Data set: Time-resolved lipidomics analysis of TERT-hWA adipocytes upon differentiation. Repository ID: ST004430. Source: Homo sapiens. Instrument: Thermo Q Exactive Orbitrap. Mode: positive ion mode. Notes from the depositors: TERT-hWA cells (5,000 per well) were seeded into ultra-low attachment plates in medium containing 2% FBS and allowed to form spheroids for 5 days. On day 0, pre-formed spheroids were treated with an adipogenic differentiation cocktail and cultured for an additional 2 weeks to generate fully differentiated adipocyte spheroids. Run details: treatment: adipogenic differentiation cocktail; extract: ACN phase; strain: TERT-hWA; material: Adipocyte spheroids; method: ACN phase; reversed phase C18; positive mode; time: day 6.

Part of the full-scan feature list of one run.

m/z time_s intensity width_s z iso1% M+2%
444.3323 119 1.1e5 8 - - -
440.3588 119 1.0e5 13 - - -
320.2584 119 9.1e4 13 - - -
658.4745 119 8.3e4 11 - - -
322.2733 119 2.5e4 27 - - -
614.4480 121 1.2e5 11 1 32 -
396.3325 121 1.0e5 13 - - -
400.3063 121 8.8e4 11 - - -
398.2906 124 1.2e5 13 - - -
275.2372 124 1.1e5 11 - - -
372.3111 124 4.6e4 27 - - -
318.1662 124 2.7e4 147 - - -
352.3061 127 1.2e5 16 - - -
766.5315 127 7.0e4 11 - - -
335.2792 127 3.2e4 13 - - -
340.2848 127 3.1e4 99 - - -
257.1900 127 2.5e4 13 - - -
420.8119 127 2.4e4 67 - - -
290.1348 127 2.3e4 56 - - -
580.4165 127 2.3e4 24 - - -
386.3270 127 2.2e4 13 - - -
326.2540 127 1.9e4 43 - - -
356.3162 127 1.9e4 21 - - -
602.4293 127 1.8e4 19 - - -
722.5057 129 1.5e5 11 - - -
305.2689 129 1.3e5 16 - - -
371.1629 129 6.7e4 19 - - -
309.2835 129 5.6e4 19 - - -
439.1508 129 3.8e4 16 - - -
432.7986 129 3.5e4 195 - - -
491.1126 129 2.7e4 11 - - -
429.1220 129 2.6e4 13 - - -
271.1696 129 1.9e4 19 - - -
401.2326 132 1.1e5 11 - - -
418.2591 132 1.1e5 8 - - -
383.2219 132 1.0e5 8 - - -
367.2095 132 7.3e4 13 - - -
362.2540 132 6.9e4 19 - - -
446.2908 132 6.5e4 11 - - -
329.2112 135 1.4e5 11 - - -
390.2854 135 1.2e5 13 - - -
411.0942 135 1.1e5 8 - - -
368.2798 135 6.8e4 13 - - -
294.8659 135 6.4e4 222 - - -
253.2162 135 4.9e4 29 - - -
391.1078 135 4.4e4 24 - - -
466.3747 135 4.3e4 11 - - -
586.4533 135 4.3e4 13 - - -
374.2897 135 3.6e4 11 - - -
384.2748 135 2.7e4 13 - - -
261.2427 137 1.3e5 16 - - -
258.2795 137 1.3e5 16 - - -
422.3481 137 1.3e5 13 - - -
269.2091 137 1.1e5 16 - - -
262.8882 137 9.7e4 225 - - -
278.2693 137 7.5e4 19 - - -
516.3070 137 3.8e4 13 - - -
492.3648 137 3.3e4 45 - - -
323.2214 137 2.9e4 35 - - -
267.1206 137 1.7e4 29 - - -
376.2850 140 1.2e5 16 - - -
306.8519 140 1.1e5 268 - - -
808.5425 140 9.9e4 11 - - -
452.2782 140 9.2e4 11 - - -
480.3536 140 7.2e4 388 1 33 -
313.2159 140 5.2e4 16 - - -
542.4270 140 5.0e4 16 - - -
396.3118 140 3.3e4 24 - - -
308.2072 140 2.3e4 19 - - -
344.2072 140 1.8e4 40 - - -
378.3218 143 1.4e5 13 - - -
507.3697 143 1.0e5 16 - - -
350.2905 143 6.6e4 13 - - -
498.4006 143 4.5e4 21 - - -
420.2602 143 3.3e4 61 - - -
446.8266 143 3.3e4 144 - - -
482.8561 143 3.1e4 248 - - -
536.3904 143 2.7e4 32 - - -
283.1756 143 1.8e4 40 - - -
554.7856 143 1.7e4 27 - - -
485.3570 145 1.2e5 11 - - -
764.5162 145 1.1e5 11 1 43 -
454.3746 145 6.2e4 16 - - -
362.8533 145 5.3e4 238 - - -
258.2431 145 3.5e4 29 - - -
334.2952 145 3.2e4 66 - - -
394.2963 145 3.0e4 19 - - -
436.7976 145 2.9e4 104 - - -
324.2899 145 2.2e4 16 - - -
273.8614 145 2.0e4 69 - - -
720.4901 148 8.6e4 11 - - -
429.3194 148 6.6e4 11 - - -
530.4059 148 6.6e4 11 - - -
514.3772 148 3.6e4 45 2 74 -
366.2640 148 2.6e4 24 - - -
346.2956 148 1.8e4 24 - - -
584.4380 151 7.6e4 11 - - -
418.2956 151 7.4e4 19 - - -
410.3482 151 4.4e4 19 - - -
336.2905 151 4.2e4 37 - - -
412.3066 151 4.0e4 29 - - -
378.8385 151 3.8e4 179 - - -
301.2933 151 2.7e4 48 - - -
293.2477 151 2.7e4 37 - - -
629.3704 151 2.2e4 35 - - -
330.1702 151 2.0e4 24 - - -
432.8380 151 1.9e4 77 - - -
419.3169 153 1.5e5 11 - - -
520.3410 153 1.1e5 19 1 30 -
820.5999 153 1.1e5 16 - - -
356.3890 153 8.0e4 16 - - -
366.3219 153 4.4e4 19 - - -
414.8685 153 4.2e4 123 - - -
309.2041 153 4.2e4 24 - - -
448.3388 153 3.9e4 40 - - -
470.3509 153 3.5e4 45 2 62 -
385.1785 153 2.8e4 19 - - -
319.2246 153 2.1e4 21 - - -
488.7984 153 1.9e4 37 - - -
375.8446 153 1.7e4 37 - - -
540.4118 156 9.7e4 11 - - -
356.9097 156 7.0e4 294 - - -
397.2946 156 6.4e4 11 - - -
340.2486 156 5.2e4 13 - - -
368.3164 156 3.0e4 13 - - -
368.8099 156 2.7e4 88 - - -
273.2247 156 2.6e4 11 - - -
430.8543 156 1.9e4 66 - - -
350.3059 156 1.9e4 19 - - -
341.2667 159 6.5e4 11 - - -
306.2645 159 2.6e4 19 - - -
366.8070 159 2.4e4 115 - - -
265.1803 159 2.3e4 21 - - -
400.1680 159 1.7e4 24 - - -
496.3852 161 1.3e5 11 - - -
380.2799 161 1.1e5 13 - - -
504.3060 161 4.3e4 21 - - -
375.2510 161 4.1e4 11 - - -
354.3006 164 1.5e5 13 - - -
331.2245 164 1.4e5 13 - - -
326.2692 164 1.4e5 13 - - -
352.2484 164 4.5e4 16 - - -
276.2618 164 3.0e4 13 - - -
514.8145 164 2.5e4 61 - - -
500.7863 164 2.0e4 29 - - -
372.8821 166 8.6e4 254 - - -
298.3471 166 4.3e4 155 - - -
288.2536 166 2.3e4 19 - - -
703.5400 166 2.3e4 48 - - -
452.3585 169 1.4e5 13 - - -
452.3376 169 1.1e5 139 - - -
342.3005 169 7.0e4 174 - - -
515.3846 169 5.0e4 16 - - -
482.3704 169 4.2e4 11 - - -
516.3894 169 3.9e4 16 - - -
790.5892 169 2.7e4 32 - - -
285.2426 169 2.6e4 69 - - -
392.2655 169 2.1e4 21 - - -
426.8016 169 1.9e4 85 - - -
629.3704 169 1.9e4 24 - - -
508.3419 172 5.6e4 13 - - -
472.3641 172 3.7e4 13 - - -
405.2640 172 2.3e4 37 - - -
288.9222 174 1.2e5 270 - - -
438.3438 174 5.4e4 8 - - -
418.3533 174 4.6e4 11 - - -
395.2775 174 4.1e4 13 - - -
436.3641 174 3.8e4 13 - - -
428.3377 174 3.2e4 16 - - -
619.4450 174 2.6e4 19 - - -
380.1989 177 4.1e4 115 - - -
746.5631 177 3.9e4 74 - - -
252.0504 177 3.2e4 29 - - -
364.1756 177 2.6e4 21 - - -
431.9179 177 2.0e4 29 - - -
290.1349 177 1.9e4 21 - - -
388.2701 180 6.9e4 11 - - -
702.5372 180 6.5e4 72 - - -
394.3175 180 5.5e4 8 - - -
378.3007 180 5.3e4 13 - - -
321.2412 180 2.7e4 27 - - -
420.8116 180 2.2e4 32 - - -
648.4239 182 3.6e4 37 - - -
550.8440 182 2.5e4 98 - - -
400.3424 182 2.3e4 11 - - -
360.2084 182 2.0e4 19 - - -
622.7736 182 1.9e4 19 - - -
304.8946 185 1.4e5 270 - - -
399.3584 185 1.1e5 11 - - -
392.3371 185 5.5e4 16 - - -
659.5138 185 3.8e4 93 - - -
350.2906 185 2.4e4 19 - - -
450.3217 188 9.5e4 150 - - -
344.3162 188 3.9e4 136 - - -
428.3742 188 3.1e4 27 - - -
400.1678 188 2.9e4 19 - - -
453.3411 188 2.9e4 91 - - -
311.1469 188 2.0e4 40 - - -
523.2468 190 1.0e5 11 - - -
501.2644 190 8.4e4 11 - - -
615.4876 190 6.5e4 80 - - -
401.2326 190 6.4e4 11 - - -
390.2492 190 2.5e4 120 - - -
280.2483 190 2.3e4 40 - - -
360.3626 193 7.4e4 11 - - -
560.4161 193 7.2e4 11 - - -
376.1907 193 6.3e4 13 - - -
560.8724 193 3.3e4 163 - - -
376.3187 196 1.3e5 13 - - -
329.2451 196 1.2e5 8 - - -
311.2559 196 1.1e5 86 - - -
336.3262 196 1.0e5 13 - - -
320.2797 196 7.2e4 13 - - -
430.8410 196 5.4e4 254 - - -
307.8571 196 3.3e4 125 - - -
366.2641 196 2.7e4 21 - - -
634.8021 196 2.1e4 56 - - -
330.2280 196 2.1e4 40 - - -
399.3947 198 1.1e5 16 - - -
518.3228 198 8.3e4 16 - - -
348.3109 198 6.8e4 13 - - -
422.3482 198 3.8e4 11 - - -
430.2652 198 2.5e4 43 - - -
268.1545 198 2.3e4 21 - - -
516.3906 201 1.2e5 11 - - -
388.2544 201 2.9e4 48 - - -
528.4365 201 2.9e4 29 - - -
644.8323 201 2.6e4 174 - - -
336.2382 201 2.3e4 123 - - -
295.1522 201 2.2e4 27 - - -
266.1965 201 2.2e4 35 - - -
328.3576 204 1.5e5 209 1 25 -
365.3456 204 1.1e5 13 - - -
454.2926 204 1.1e5 11 - - -
567.3556 204 1.1e5 13 - - -
687.3570 204 9.0e4 13 - - -
527.3872 204 8.4e4 13 - - -
544.3369 204 6.8e4 16 - - -
671.3306 204 6.6e4 11 - - -
755.3431 204 6.4e4 11 - - -
609.3406 204 6.2e4 13 - - -
432.3691 204 6.2e4 19 - - -
296.2434 204 5.3e4 744 - - -
677.3283 204 4.4e4 11 - - -
385.1540 204 3.5e4 62 - - -
555.3967 204 3.3e4 24 - - -
496.3844 204 3.1e4 48 - - -
273.2212 204 3.1e4 37 - - -
451.3254 204 3.0e4 107 - - -
292.2121 204 2.4e4 80 - - -
288.2536 204 2.2e4 51 - - -
307.3037 206 6.8e4 46 - - -
409.2928 206 6.3e4 19 - - -
356.3160 206 3.4e4 27 - - -
332.2433 206 2.8e4 91 - - -
314.2327 206 2.7e4 40 - - -
271.2269 206 2.5e4 38 - - -
308.2070 206 2.3e4 30 - - -
418.3163 209 4.8e4 14 - - -
492.8848 209 4.7e4 294 - - -
405.2638 209 2.4e4 27 - - -
472.3636 212 1.1e5 11 - - -
335.3351 212 6.7e4 78 - - -
448.3637 212 6.6e4 11 - - -
466.4108 212 4.7e4 128 - - -
272.1495 212 3.3e4 96 - - -
254.2480 212 2.7e4 14 - - -
380.3169 212 2.4e4 24 - - -
330.3368 214 7.5e4 11 - - -
618.3621 214 3.9e4 16 - - -
457.2778 214 1.9e4 16 - - -
422.3845 217 1.0e5 83 1 29 -
614.3322 217 6.9e4 11 - - -
377.3263 217 5.8e4 89 - - -
659.2877 220 1.4e5 11 - - -
456.2303 220 9.2e4 152 1 31 -
411.1724 220 4.7e4 105 - - -
259.2056 220 4.5e4 200 - - -
309.2838 220 2.2e4 69 - - -
357.2039 220 2.1e4 16 - - -
428.3377 223 1.1e5 13 - - -
539.3196 223 5.0e4 11 - - -
420.2592 223 4.8e4 91 - - -
379.3614 225 4.5e4 123 - - -
427.2457 228 3.2e4 75 - - -
273.1388 231 3.1e4 158 - - -
716.5525 233 1.3e5 11 - - -
251.1643 233 2.5e4 57 - - -
438.2985 236 1.0e5 11 - - -
508.8574 236 6.2e4 294 - - -
356.3526 236 4.5e4 155 - - -
442.8275 236 3.4e4 160 - - -
387.1556 236 2.1e4 38 - - -
384.3112 239 6.8e4 13 - - -
509.6990 239 6.0e4 11 - - -
498.8275 239 3.8e4 292 - - -
488.3742 239 3.7e4 24 - - -
332.8399 239 3.3e4 30 - - -
606.7875 239 3.0e4 22 - - -
290.8667 241 1.5e5 513 - - -
733.5189 241 1.3e5 11 2 66 -
474.3785 241 6.5e4 16 - - -
469.3614 241 4.8e4 32 - - -
334.2951 241 4.7e4 78 - - -
355.2819 241 3.9e4 83 - - -
286.2743 241 3.6e4 123 - - -
328.2484 241 3.6e4 48 - - -
566.8144 241 3.5e4 216 - - -
275.2373 241 3.3e4 75 - - -
284.2071 241 2.8e4 179 - - -
462.1470 241 2.8e4 65 - - -
295.9568 241 2.6e4 152 - - -
436.3638 241 2.6e4 30 - - -
287.1545 241 2.5e4 32 - - -
296.2072 241 2.3e4 30 - - -
425.2670 244 1.1e5 13 - - -
299.2583 244 5.6e4 24 - - -
478.4391 244 5.3e4 14 - - -
374.8393 244 4.6e4 334 - - -
650.4398 247 1.1e5 22 1 37 -
251.1274 247 2.6e4 75 - - -
676.4554 249 6.3e4 22 - - -
378.3346 249 3.1e4 62 - - -
362.8660 249 3.1e4 32 - - -
301.2933 249 3.0e4 38 - - -
252.1811 249 3.0e4 75 - - -
564.8146 249 2.4e4 70 - - -
349.2370 252 2.4e4 43 - - -
284.2222 252 2.3e4 43 - - -
423.2911 252 2.2e4 27 - - -
453.8616 252 2.1e4 30 - - -
422.3481 255 3.3e4 40 - - -
424.8974 258 5.7e4 348 - - -
428.3740 258 2.2e4 13 - - -
440.8697 260 8.0e4 323 - - -
354.3368 260 5.7e4 22 - - -
376.3189 260 5.7e4 13 - - -
313.2738 260 5.2e4 439 - - -
401.4105 260 2.5e4 62 - - -
292.2121 260 2.4e4 19 - - -
392.2656 260 2.3e4 13 - - -
328.2483 260 2.2e4 35 - - -
371.1014 263 8.7e4 16 - - -
385.3788 263 6.3e4 11 - - -
446.8263 263 2.2e4 24 - - -
358.3318 266 8.3e4 86 - - -
330.3004 266 4.9e4 171 - - -
499.9048 266 3.0e4 21 - - -
335.2557 266 3.0e4 19 - - -
285.0638 266 2.9e4 73 - - -
752.7909 266 2.4e4 16 - - -
441.3002 268 7.6e4 24 - - -
427.8468 268 2.2e4 24 - - -
485.3265 271 1.3e5 11 - - -
391.3416 271 7.0e4 16 - - -
331.2233 271 3.1e4 80 - - -
299.1469 271 2.6e4 19 - - -
355.2269 274 5.2e4 16 - - -
282.2794 274 4.4e4 16 - - -
276.1810 274 2.4e4 11 - - -
344.2070 274 2.1e4 27 - - -
576.8448 276 4.1e4 233 - - -
550.3873 276 3.9e4 13 - - -
486.7975 276 3.2e4 107 - - -
514.8758 276 2.5e4 32 - - -
340.9318 276 2.5e4 24 - - -
360.2087 276 2.3e4 19 - - -
425.3055 279 8.6e4 11 - - -
964.7146 279 7.3e4 11 - - -
352.2334 279 3.0e4 166 - - -
323.1904 279 2.6e4 35 - - -
920.6891 282 1.0e5 11 - - -
347.3158 282 9.6e4 13 - - -
486.3585 282 3.8e4 54 - - -
295.9568 282 2.7e4 32 - - -
427.2458 282 2.7e4 56 - - -
365.2667 282 2.6e4 16 - - -
332.9158 282 2.4e4 29 - - -
482.3251 284 8.7e4 11 - - -
258.1703 284 3.3e4 48 - - -
554.7855 284 2.7e4 72 - - -
876.6620 287 1.3e5 11 - - -
386.3264 287 1.1e5 11 - - -
385.2352 287 8.7e4 104 - - -
269.1748 287 3.2e4 67 - - -
272.9447 287 2.6e4 139 - - -
363.2531 290 1.4e5 102 - - -
325.2713 290 7.9e4 16 - - -
479.3859 290 4.3e4 29 - - -
280.2121 290 3.9e4 243 - - -
911.5281 290 3.7e4 32 - - -
480.3895 290 3.3e4 37 - - -
709.8250 290 2.8e4 42 - - -
314.3056 290 2.8e4 13 - - -
385.8733 292 3.3e4 115 - - -
285.1311 292 3.2e4 27 - - -
280.0970 292 3.0e4 37 - - -
340.2119 292 2.8e4 61 - - -
299.1468 292 2.6e4 13 - - -
548.3940 295 1.2e5 8 3 86 -
